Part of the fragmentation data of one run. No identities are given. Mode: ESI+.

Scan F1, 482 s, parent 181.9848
- 105.036 | 24
- 105.937 | 28
- 123.046 | 13
- 123.948 | 30
- 134.999 | 11
- 135.958 | 10
- 136.078 | 19
- 136.956 | 15
- 149.969 | 19
- 150.972 | 16
- 153.009 | 16
- 165.010 | 14
- 167.976 | 100
- 168.982 | 11

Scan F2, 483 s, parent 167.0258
- 98.978 | 2
- 105.036 | 7
- 111.023 | 100
- 116.988 | 26
- 120.083 | 10
- 120.983 | 9
- 121.020 | 3
- 134.999 | 34
- 135.046 | 3
- 138.994 | 13
- 139.029 | 4
- 139.054 | 9
- 153.010 | 45
- 167.024 | 4

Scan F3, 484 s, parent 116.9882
- 96.088 | 2
- 98.070 | 3
- 99.044 | 8
- 100.078 | 21
- 100.115 | 100
- 101.073 | 3
- 115.057 | 8

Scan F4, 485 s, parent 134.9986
- 105.071 | 14
- 107.051 | 54
- 107.088 | 33
- 108.084 | 10
- 109.013 | 100
- 116.074 | 42
- 116.993 | 9
- 117.074 | 15
- 118.068 | 10
- 119.088 | 8
- 120.084 | 10
- 121.091 | 9
- 133.033 | 19
- 134.999 | 18

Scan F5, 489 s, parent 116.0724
- 97.083 | 1
- 98.072 | 1
- 99.045 | 1
- 114.094 | 1
- 116.073 | 100

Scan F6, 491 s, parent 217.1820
- 111.047 | 11
- 111.119 | 100
- 125.062 | 7
- 125.098 | 9
- 129.071 | 14
- 129.130 | 20
- 151.078 | 11
- 155.074 | 16
- 169.090 | 11
- 170.984 | 10
- 173.084 | 20
- 183.106 | 17
- 184.982 | 10
- 202.993 | 9

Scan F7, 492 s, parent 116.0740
- 97.065 | 1
- 97.085 | 1
- 98.069 | 1
- 99.050 | 1
- 100.995 | 1
- 114.089 | 1
- 116.073 | 100

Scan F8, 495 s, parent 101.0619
- 98.062 | 100

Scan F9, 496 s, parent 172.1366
- 109.103 | 100
- 112.968 | 37
- 114.094 | 26
- 119.088 | 21
- 126.947 | 72
- 135.000 | 20
- 137.099 | 48
- 139.114 | 25
- 141.017 | 54
- 144.950 | 31
- 153.010 | 29
- 155.110 | 69
- 158.966 | 74
- 162.961 | 20

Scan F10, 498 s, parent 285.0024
- 133.088 | 5
- 161.100 | 11
- 163.080 | 6
- 177.131 | 5
- 207.986 | 18
- 208.987 | 78
- 222.974 | 4
- 239.048 | 4
- 239.152 | 5
- 249.189 | 10
- 251.977 | 13
- 252.978 | 100
- 269.987 | 6
- 270.989 | 48

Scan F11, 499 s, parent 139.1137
- 121.042 | 100
- 121.104 | 10
- 122.045 | 5
- 139.115 | 41

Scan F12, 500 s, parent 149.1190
- 103.057 | 26
- 105.036 | 35
- 105.071 | 16
- 107.075 | 15
- 115.041 | 20
- 115.077 | 17
- 116.074 | 33
- 121.103 | 23
- 131.052 | 100
- 131.087 | 13
- 132.082 | 14
- 132.104 | 62
- 133.066 | 13
- 134.998 | 15

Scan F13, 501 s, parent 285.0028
- 161.100 | 3
- 163.080 | 2
- 207.986 | 14
- 208.987 | 67
- 239.047 | 2
- 249.188 | 4
- 251.977 | 14
- 252.978 | 100
- 269.989 | 6
- 270.989 | 46

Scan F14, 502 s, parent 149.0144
- 103.058 | 24
- 105.035 | 51
- 105.072 | 15
- 113.065 | 13
- 115.041 | 21
- 115.077 | 13
- 116.072 | 49
- 121.031 | 16
- 121.103 | 21
- 130.089 | 13
- 131.052 | 100
- 132.104 | 39
- 133.067 | 15
- 134.999 | 14

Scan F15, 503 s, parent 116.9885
- 98.976 | 2
- 99.048 | 6
- 100.078 | 33
- 100.114 | 100
- 101.062 | 4
- 115.055 | 9

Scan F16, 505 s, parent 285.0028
- 161.098 | 3
- 207.986 | 15
- 208.987 | 71
- 249.189 | 4
- 251.977 | 14
- 252.978 | 100
- 269.987 | 6
- 270.989 | 45

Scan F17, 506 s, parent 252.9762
- 149.017 | 19
- 150.029 | 12
- 167.026 | 33
- 177.011 | 18
- 179.976 | 100
- 193.991 | 27
- 195.021 | 49
- 207.022 | 26
- 207.970 | 71
- 221.074 | 13
- 221.987 | 11
- 225.032 | 13
- 225.982 | 20
- 239.047 | 17

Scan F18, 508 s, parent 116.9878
- 99.045 | 8
- 100.078 | 30
- 100.114 | 100
- 101.061 | 2
- 114.071 | 3
- 115.057 | 19

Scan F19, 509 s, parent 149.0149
- 105.072 | 32
- 107.088 | 31
- 109.067 | 40
- 114.094 | 67
- 116.988 | 81
- 119.021 | 44
- 120.983 | 33
- 134.999 | 100
- 135.047 | 34
- 135.104 | 41
- 137.032 | 62
- 138.994 | 37
- 147.047 | 38
- 147.083 | 32

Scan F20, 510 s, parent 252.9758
- 149.018 | 20
- 150.029 | 13
- 167.026 | 38
- 175.981 | 13
- 177.010 | 20
- 179.975 | 100
- 193.991 | 28
- 195.020 | 55
- 207.021 | 19
- 207.970 | 72
- 221.073 | 18
- 225.982 | 21
- 235.210 | 15
- 239.049 | 17

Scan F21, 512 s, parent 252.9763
- 149.018 | 23
- 150.030 | 11
- 167.026 | 36
- 177.011 | 16
- 179.975 | 100
- 193.041 | 12
- 193.991 | 25
- 195.020 | 47
- 207.021 | 21
- 207.970 | 81
- 221.073 | 15
- 225.983 | 21
- 235.208 | 12
- 239.046 | 17

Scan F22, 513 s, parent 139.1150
- 121.042 | 100
- 121.104 | 9
- 122.046 | 5
- 139.115 | 35

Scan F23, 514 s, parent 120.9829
- 102.055 | 9
- 102.095 | 7
- 103.039 | 8
- 103.058 | 20
- 104.036 | 4
- 104.052 | 28
- 104.086 | 5
- 105.036 | 12
- 105.071 | 63
- 106.068 | 45
- 107.075 | 100
- 108.079 | 6
- 114.028 | 9
- 119.089 | 8

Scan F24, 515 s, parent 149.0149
- 103.057 | 25
- 105.035 | 34
- 105.070 | 17
- 113.064 | 15
- 115.042 | 20
- 116.073 | 47
- 116.988 | 17
- 121.104 | 21
- 130.052 | 19
- 131.052 | 100
- 131.087 | 17
- 132.080 | 17
- 132.104 | 56
- 135.000 | 18

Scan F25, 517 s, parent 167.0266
- 105.036 | 7
- 111.023 | 100
- 116.988 | 32
- 120.083 | 12
- 120.983 | 12
- 121.018 | 3
- 121.086 | 4
- 134.999 | 43
- 135.047 | 4
- 138.994 | 15
- 139.028 | 5
- 139.054 | 10
- 153.010 | 54
- 167.025 | 4

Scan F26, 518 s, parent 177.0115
- 111.046 | 15
- 115.078 | 23
- 117.073 | 11
- 129.057 | 26
- 131.003 | 16
- 131.088 | 17
- 143.072 | 15
- 144.069 | 12
- 149.024 | 100
- 159.082 | 26
- 161.086 | 15
- 162.963 | 14
- 163.048 | 84
- 167.026 | 58

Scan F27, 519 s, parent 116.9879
- 98.985 | 3
- 99.046 | 5
- 100.078 | 22
- 100.115 | 100
- 101.060 | 5
- 115.053 | 5

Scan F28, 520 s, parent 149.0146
- 103.057 | 28
- 105.035 | 37
- 105.072 | 16
- 115.043 | 21
- 115.078 | 18
- 116.074 | 39
- 116.988 | 23
- 117.070 | 13
- 121.104 | 20
- 131.052 | 100
- 131.089 | 18
- 132.083 | 15
- 132.106 | 65
- 134.998 | 24

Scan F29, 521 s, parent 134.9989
- 102.093 | 14
- 103.042 | 11
- 105.073 | 13
- 106.073 | 13
- 107.052 | 64
- 107.088 | 33
- 108.082 | 15
- 109.012 | 100
- 116.074 | 24
- 116.989 | 21
- 117.073 | 35
- 119.088 | 12
- 133.031 | 15
- 134.998 | 32

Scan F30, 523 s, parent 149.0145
- 103.056 | 22
- 105.035 | 33
- 105.072 | 16
- 113.061 | 16
- 115.041 | 15
- 116.072 | 54
- 116.989 | 14
- 121.103 | 16
- 130.052 | 15
- 130.090 | 17
- 131.052 | 100
- 131.087 | 17
- 132.105 | 73
- 135.000 | 22

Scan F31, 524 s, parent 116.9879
- 83.061 | 2
- 98.990 | 2
- 99.046 | 3
- 100.077 | 29
- 100.114 | 100
- 101.062 | 2
- 115.057 | 14
- 116.988 | 3

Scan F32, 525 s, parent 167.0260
- 105.036 | 10
- 111.023 | 100
- 116.988 | 55
- 120.083 | 19
- 120.983 | 20
- 121.018 | 4
- 121.086 | 5
- 134.999 | 74
- 135.046 | 7
- 138.994 | 28
- 139.029 | 10
- 139.054 | 8
- 153.010 | 93
- 167.026 | 7

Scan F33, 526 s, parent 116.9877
- 80.069 | 3
- 99.048 | 8
- 100.078 | 41
- 100.115 | 100
- 101.064 | 6
- 101.903 | 2
- 115.056 | 16

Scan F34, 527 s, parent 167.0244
- 98.977 | 4
- 105.035 | 9
- 111.023 | 100
- 116.988 | 39
- 120.083 | 14
- 120.983 | 15
- 121.018 | 3
- 134.999 | 56
- 135.046 | 6
- 138.994 | 21
- 139.028 | 6
- 139.054 | 8
- 153.010 | 69
- 167.025 | 5

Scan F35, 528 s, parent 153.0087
- 102.973 | 7
- 106.966 | 7
- 107.087 | 7
- 116.988 | 57
- 120.983 | 27
- 121.023 | 6
- 121.040 | 10
- 134.999 | 77
- 135.046 | 13
- 135.104 | 20
- 136.078 | 8
- 138.994 | 36
- 139.028 | 13
- 153.010 | 100

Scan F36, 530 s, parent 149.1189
- 103.057 | 19
- 105.035 | 41
- 105.071 | 17
- 115.040 | 21
- 115.076 | 13
- 116.073 | 38
- 121.104 | 20
- 130.088 | 12
- 131.051 | 100
- 131.089 | 13
- 132.084 | 18
- 132.104 | 68
- 133.068 | 13
- 134.999 | 13

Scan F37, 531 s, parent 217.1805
- 111.046 | 12
- 111.119 | 100
- 125.099 | 11
- 129.071 | 12
- 129.130 | 22
- 147.071 | 6
- 151.078 | 10
- 155.073 | 16
- 169.090 | 12
- 170.983 | 12
- 173.085 | 20
- 183.105 | 19
- 184.981 | 8
- 202.995 | 8

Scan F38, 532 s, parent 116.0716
- 97.067 | 1
- 98.071 | 1
- 99.047 | 2
- 114.091 | 1
- 116.073 | 100

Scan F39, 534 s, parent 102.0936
- 101.079 | 16
- 102.063 | 1
- 102.093 | 100
- 102.130 | 53

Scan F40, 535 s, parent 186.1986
- 105.072 | 16
- 107.088 | 62
- 109.066 | 12
- 109.104 | 50
- 123.119 | 42
- 133.104 | 46
- 140.952 | 12
- 141.016 | 100
- 151.114 | 33
- 154.969 | 20
- 158.962 | 29
- 159.028 | 13
- 169.126 | 11
- 172.979 | 67

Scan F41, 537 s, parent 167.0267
- 105.036 | 9
- 111.023 | 100
- 116.988 | 40
- 120.083 | 11
- 120.983 | 14
- 121.019 | 4
- 121.086 | 4
- 134.999 | 54
- 135.046 | 5
- 138.994 | 19
- 139.029 | 7
- 139.054 | 9
- 153.010 | 66
- 167.026 | 5

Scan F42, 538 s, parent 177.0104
- 111.046 | 15
- 115.079 | 19
- 117.073 | 11
- 129.057 | 36
- 131.003 | 10
- 131.089 | 17
- 141.093 | 11
- 143.072 | 18
- 149.025 | 100
- 159.084 | 21
- 161.086 | 15
- 162.961 | 13
- 163.049 | 70
- 167.027 | 52

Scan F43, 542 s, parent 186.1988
- 107.088 | 60
- 109.103 | 50
- 115.125 | 18
- 123.119 | 39
- 129.141 | 15
- 133.104 | 48
- 141.017 | 100
- 141.141 | 71
- 151.115 | 27
- 154.968 | 22
- 155.157 | 24
- 158.962 | 32
- 172.979 | 73
- 186.198 | 29

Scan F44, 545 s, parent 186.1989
- 105.072 | 23
- 107.088 | 88
- 109.103 | 56
- 111.082 | 18
- 123.119 | 62
- 133.104 | 79
- 141.016 | 100
- 141.141 | 65
- 151.114 | 51
- 154.968 | 23
- 155.157 | 23
- 158.963 | 33
- 172.979 | 74
- 186.199 | 34

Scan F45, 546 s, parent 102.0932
- 101.060 | 1
- 101.081 | 10
- 102.093 | 100
- 102.130 | 51

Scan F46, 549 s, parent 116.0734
- 97.086 | 1
- 99.046 | 1
- 100.077 | 1
- 100.994 | 1
- 116.073 | 100

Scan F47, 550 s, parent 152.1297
- 105.072 | 11
- 107.088 | 20
- 109.067 | 26
- 116.988 | 74
- 117.093 | 21
- 120.983 | 33
- 121.040 | 10
- 134.999 | 100
- 135.046 | 39
- 135.104 | 77
- 137.032 | 12
- 138.034 | 14
- 138.993 | 42
- 139.029 | 14

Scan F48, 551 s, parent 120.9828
- 100.078 | 4
- 100.114 | 15
- 103.057 | 3
- 105.072 | 8
- 106.067 | 6
- 107.076 | 13
- 108.078 | 2
- 115.056 | 2
- 117.073 | 3
- 118.088 | 25
- 118.125 | 100
- 119.089 | 4
- 119.128 | 8

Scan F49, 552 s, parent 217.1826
- 111.047 | 10
- 111.119 | 100
- 125.099 | 14
- 129.072 | 18
- 129.129 | 20
- 151.078 | 15
- 155.073 | 15
- 169.090 | 15
- 170.984 | 20
- 173.085 | 21
- 175.033 | 8
- 183.105 | 24
- 184.987 | 9
- 202.995 | 8

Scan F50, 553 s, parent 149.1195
- 103.056 | 33
- 105.035 | 37
- 115.041 | 22
- 115.078 | 21
- 116.073 | 29
- 116.988 | 19
- 117.059 | 16
- 121.104 | 15
- 131.052 | 100
- 131.090 | 15
- 132.083 | 15
- 132.104 | 77
- 133.067 | 17
- 134.999 | 23

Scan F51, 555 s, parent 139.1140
- 121.042 | 100
- 121.103 | 11
- 122.045 | 5
- 139.115 | 51

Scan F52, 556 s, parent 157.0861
- 102.093 | 13
- 110.074 | 49
- 111.081 | 26
- 120.983 | 16
- 121.103 | 44
- 125.027 | 27
- 138.992 | 13
- 139.078 | 21
- 139.114 | 100
- 140.117 | 19
- 141.093 | 12
- 143.076 | 10
- 143.966 | 16
- 157.088 | 48

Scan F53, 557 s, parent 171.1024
- 109.104 | 24
- 116.988 | 47
- 120.983 | 34
- 125.097 | 29
- 126.948 | 31
- 134.999 | 79
- 138.993 | 40
- 139.115 | 48
- 153.010 | 100
- 153.094 | 21
- 153.130 | 22
- 155.110 | 18
- 156.967 | 23
- 171.103 | 36

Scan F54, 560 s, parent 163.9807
- 99.937 | 51
- 101.010 | 53
- 105.036 | 42
- 117.948 | 52
- 119.022 | 72
- 122.099 | 54
- 129.056 | 39
- 135.959 | 88
- 136.956 | 39
- 137.032 | 100
- 147.047 | 44
- 149.973 | 47
- 150.973 | 51
- 153.970 | 94

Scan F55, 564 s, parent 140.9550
- 108.961 | 5
- 122.045 | 13
- 122.107 | 3
- 122.978 | 3
- 123.058 | 100
- 123.118 | 6
- 124.061 | 3
- 124.088 | 3
- 125.038 | 6
- 136.957 | 3

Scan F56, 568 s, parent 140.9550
- 108.962 | 6
- 122.045 | 14
- 122.105 | 3
- 122.976 | 4
- 123.058 | 100
- 123.119 | 5
- 124.061 | 4
- 125.039 | 4
- 136.957 | 6
- 138.972 | 2

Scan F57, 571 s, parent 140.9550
- 108.961 | 4
- 122.045 | 13
- 122.107 | 3
- 122.976 | 2
- 123.058 | 100
- 123.120 | 5
- 124.061 | 3
- 124.085 | 2
- 125.038 | 5
- 136.956 | 4

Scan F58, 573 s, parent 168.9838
- 105.072 | 38
- 107.088 | 100
- 109.104 | 37
- 111.023 | 22
- 111.083 | 26
- 123.119 | 65
- 133.104 | 74
- 136.992 | 21
- 137.972 | 30
- 150.972 | 25
- 151.115 | 45
- 154.968 | 21
- 155.984 | 24
- 158.963 | 36

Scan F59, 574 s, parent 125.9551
- 104.951 | 4
- 105.072 | 13
- 106.964 | 6
- 107.060 | 8
- 107.088 | 34
- 108.040 | 11
- 108.053 | 6
- 108.090 | 7
- 108.962 | 8
- 109.031 | 34
- 109.068 | 53
- 109.103 | 100
- 111.022 | 6
- 118.966 | 6

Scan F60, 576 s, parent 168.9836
- 105.072 | 37
- 107.088 | 100
- 109.104 | 38
- 111.023 | 51
- 111.083 | 22
- 112.027 | 28
- 113.027 | 23
- 123.119 | 65
- 133.104 | 71
- 137.972 | 31
- 150.972 | 25
- 151.114 | 42
- 155.984 | 25
- 158.963 | 42

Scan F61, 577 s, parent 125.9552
- 105.072 | 7
- 106.074 | 10
- 106.945 | 6
- 106.965 | 11
- 107.089 | 26
- 108.047 | 13
- 108.088 | 9
- 108.960 | 9
- 109.030 | 40
- 109.068 | 37
- 109.103 | 100
- 111.022 | 5
- 118.966 | 5
- 122.958 | 4

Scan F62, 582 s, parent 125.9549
- 104.949 | 6
- 105.071 | 8
- 106.966 | 7
- 107.050 | 9
- 107.066 | 6
- 107.087 | 26
- 108.046 | 9
- 108.091 | 8
- 108.961 | 9
- 109.031 | 45
- 109.076 | 30
- 109.103 | 100
- 111.020 | 6
- 120.985 | 6

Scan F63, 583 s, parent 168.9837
- 105.072 | 35
- 107.087 | 100
- 109.103 | 32
- 111.023 | 26
- 111.082 | 20
- 112.027 | 19
- 123.119 | 75
- 133.104 | 61
- 137.972 | 32
- 150.972 | 25
- 151.113 | 45
- 155.984 | 24
- 158.964 | 37
- 168.983 | 18

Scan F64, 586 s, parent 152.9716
- 104.951 | 18
- 106.966 | 53
- 107.087 | 12
- 116.951 | 12
- 116.989 | 79
- 118.966 | 15
- 120.983 | 53
- 121.040 | 12
- 134.962 | 54
- 134.999 | 100
- 135.046 | 19
- 135.105 | 26
- 138.994 | 58
- 139.029 | 16

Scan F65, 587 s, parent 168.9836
- 105.072 | 32
- 107.088 | 100
- 109.067 | 21
- 109.103 | 37
- 111.023 | 39
- 111.083 | 20
- 112.026 | 22
- 123.119 | 72
- 133.104 | 75
- 137.972 | 32
- 150.972 | 19
- 151.114 | 48
- 155.984 | 25
- 158.963 | 41

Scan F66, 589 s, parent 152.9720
- 104.950 | 14
- 106.966 | 52
- 116.951 | 11
- 116.988 | 77
- 118.967 | 10
- 120.983 | 45
- 121.024 | 10
- 121.040 | 11
- 134.961 | 49
- 134.999 | 100
- 135.047 | 13
- 135.104 | 25
- 138.994 | 47
- 139.028 | 15

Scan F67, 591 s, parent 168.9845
- 105.072 | 38
- 107.088 | 100
- 109.067 | 26
- 109.104 | 36
- 111.023 | 30
- 111.082 | 25
- 112.026 | 19
- 123.119 | 72
- 133.104 | 80
- 137.972 | 28
- 150.972 | 27
- 151.113 | 49
- 155.984 | 24
- 158.963 | 36

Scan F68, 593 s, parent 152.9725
- 104.950 | 17
- 106.966 | 58
- 116.952 | 12
- 116.988 | 78
- 118.965 | 13
- 120.983 | 48
- 121.039 | 12
- 134.961 | 52
- 134.999 | 100
- 135.047 | 17
- 135.105 | 26
- 136.976 | 9
- 138.994 | 53
- 139.028 | 16

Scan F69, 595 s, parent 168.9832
- 105.072 | 35
- 107.087 | 100
- 109.067 | 22
- 109.103 | 40
- 111.022 | 23
- 111.082 | 27
- 123.119 | 73
- 133.104 | 72
- 137.972 | 35
- 140.952 | 22
- 150.972 | 23
- 151.114 | 41
- 155.983 | 27
- 158.963 | 40

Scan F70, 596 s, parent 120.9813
- 98.976 | 6
- 102.092 | 12
- 102.122 | 5
- 103.056 | 17
- 103.097 | 5
- 105.022 | 4
- 105.040 | 7
- 105.071 | 45
- 106.067 | 39
- 107.052 | 6
- 107.075 | 100
- 113.041 | 7
- 116.975 | 7
- 117.060 | 4

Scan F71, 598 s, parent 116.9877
- 99.047 | 4
- 100.039 | 2
- 100.077 | 41
- 100.114 | 100
- 101.062 | 12
- 101.102 | 2
- 115.056 | 15

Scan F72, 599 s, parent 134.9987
- 102.093 | 12
- 103.041 | 14
- 105.073 | 13
- 107.051 | 61
- 107.087 | 25
- 109.013 | 100
- 116.072 | 27
- 116.987 | 12
- 117.074 | 23
- 118.069 | 12
- 120.982 | 11
- 121.091 | 12
- 133.031 | 10
- 134.999 | 31

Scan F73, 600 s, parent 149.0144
- 103.056 | 28
- 105.035 | 32
- 105.072 | 18
- 114.095 | 19
- 115.041 | 18
- 116.072 | 52
- 116.988 | 26
- 121.105 | 20
- 130.057 | 20
- 131.052 | 100
- 131.083 | 21
- 132.105 | 82
- 134.999 | 45
- 138.994 | 25

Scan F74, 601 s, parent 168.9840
- 105.072 | 38
- 107.088 | 100
- 109.103 | 41
- 111.023 | 36
- 111.083 | 31
- 123.119 | 73
- 133.103 | 68
- 136.993 | 21
- 137.973 | 38
- 140.952 | 23
- 150.971 | 26
- 151.115 | 57
- 155.984 | 29
- 158.963 | 52

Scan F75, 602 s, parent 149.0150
- 103.057 | 25
- 105.036 | 33
- 105.072 | 17
- 115.042 | 14
- 115.078 | 13
- 116.074 | 33
- 116.988 | 19
- 121.105 | 21
- 130.088 | 14
- 131.052 | 100
- 132.083 | 13
- 132.105 | 57
- 134.999 | 19
- 138.994 | 13

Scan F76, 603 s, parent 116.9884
- 99.047 | 6
- 100.053 | 3
- 100.078 | 45
- 100.114 | 100
- 101.065 | 4
- 103.923 | 2
- 115.057 | 14
- 116.985 | 2

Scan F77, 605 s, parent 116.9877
- 99.045 | 6
- 100.077 | 23
- 100.114 | 100
- 100.995 | 2
- 101.060 | 5
- 107.114 | 2
- 108.963 | 2
- 115.056 | 11

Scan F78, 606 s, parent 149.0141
- 103.057 | 16
- 105.035 | 32
- 105.071 | 14
- 115.042 | 16
- 116.073 | 32
- 116.989 | 16
- 117.074 | 14
- 121.031 | 13
- 121.103 | 21
- 131.052 | 100
- 132.104 | 44
- 133.065 | 14
- 134.963 | 14
- 134.998 | 13

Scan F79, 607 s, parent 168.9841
- 105.072 | 28
- 107.088 | 100
- 109.067 | 22
- 109.103 | 36
- 111.023 | 38
- 111.082 | 23
- 112.026 | 24
- 123.119 | 64
- 133.103 | 77
- 137.972 | 34
- 150.971 | 24
- 151.114 | 44
- 155.983 | 28
- 158.963 | 39

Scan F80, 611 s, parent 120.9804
- 100.077 | 4
- 100.114 | 15
- 102.093 | 2
- 103.055 | 3
- 105.072 | 6
- 106.068 | 5
- 107.075 | 12
- 108.072 | 2
- 117.072 | 3
- 118.088 | 18
- 118.125 | 100
- 119.090 | 4
- 119.128 | 8

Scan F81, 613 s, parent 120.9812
- 102.056 | 7
- 102.095 | 9
- 103.037 | 6
- 103.057 | 25
- 103.096 | 9
- 104.054 | 11
- 105.035 | 22
- 105.073 | 59
- 106.068 | 55
- 106.963 | 4
- 107.075 | 100
- 107.898 | 3
- 119.023 | 8
- 119.086 | 7

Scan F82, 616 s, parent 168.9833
- 105.072 | 35
- 107.088 | 100
- 109.104 | 36
- 111.023 | 21
- 111.082 | 24
- 123.119 | 58
- 126.947 | 33
- 133.104 | 69
- 137.972 | 43
- 140.951 | 25
- 150.972 | 23
- 151.113 | 41
- 155.983 | 29
- 158.963 | 50

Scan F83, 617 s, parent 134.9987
- 102.092 | 11
- 103.041 | 13
- 105.071 | 10
- 107.051 | 45
- 107.088 | 21
- 108.085 | 10
- 109.013 | 100
- 116.074 | 25
- 116.988 | 22
- 117.074 | 20
- 120.982 | 12
- 121.970 | 9
- 133.032 | 18
- 134.998 | 31

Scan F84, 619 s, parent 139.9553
- 120.982 | 2
- 121.042 | 100
- 121.103 | 11
- 122.045 | 16
- 122.106 | 3
- 123.058 | 34

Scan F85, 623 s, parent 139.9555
- 105.071 | 4
- 106.965 | 3
- 120.982 | 2
- 121.042 | 100
- 121.104 | 15
- 122.045 | 16
- 122.106 | 4
- 123.058 | 32

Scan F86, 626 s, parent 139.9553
- 106.966 | 4
- 108.960 | 2
- 120.982 | 4
- 121.042 | 100
- 121.103 | 16
- 122.045 | 17
- 122.106 | 3
- 123.058 | 38
- 134.960 | 3

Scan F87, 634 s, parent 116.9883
- 100.079 | 19
- 100.114 | 100
- 101.062 | 8
- 115.056 | 13

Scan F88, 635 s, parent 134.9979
- 103.040 | 17
- 105.071 | 11
- 107.051 | 53
- 107.087 | 25
- 109.013 | 100
- 116.072 | 29
- 116.987 | 21
- 117.072 | 20
- 118.067 | 11
- 119.089 | 10
- 121.092 | 9
- 121.968 | 45
- 133.029 | 13
- 134.998 | 26

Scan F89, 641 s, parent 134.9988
- 105.072 | 8
- 106.966 | 4
- 107.051 | 4
- 109.013 | 17
- 109.067 | 5
- 114.094 | 20
- 115.077 | 8
- 116.073 | 18
- 119.021 | 4
- 120.982 | 3
- 121.042 | 100
- 121.103 | 9
- 121.969 | 3
- 133.068 | 8

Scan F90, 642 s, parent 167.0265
- 105.036 | 6
- 107.087 | 7
- 111.023 | 100
- 116.988 | 23
- 120.083 | 14
- 120.983 | 8
- 126.948 | 45
- 134.999 | 30
- 137.032 | 7
- 138.956 | 7
- 138.994 | 10
- 152.972 | 6
- 153.010 | 33
- 156.967 | 11

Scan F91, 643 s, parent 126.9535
- 107.087 | 26
- 109.030 | 45
- 109.073 | 39
- 109.103 | 95
- 111.083 | 65
- 112.102 | 28
- 112.968 | 29
- 113.061 | 34
- 114.094 | 64
- 114.966 | 39
- 123.096 | 50
- 125.039 | 100
- 125.061 | 42
- 125.098 | 53

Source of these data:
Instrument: Bruker qTOF
Preparation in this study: 1 micromolar amino acid standard mix analysed on a Bruker HD qTOF.
Material: amino acid standard mix, 1 micromolar
Run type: standard
Title: amino acid standard
Accession: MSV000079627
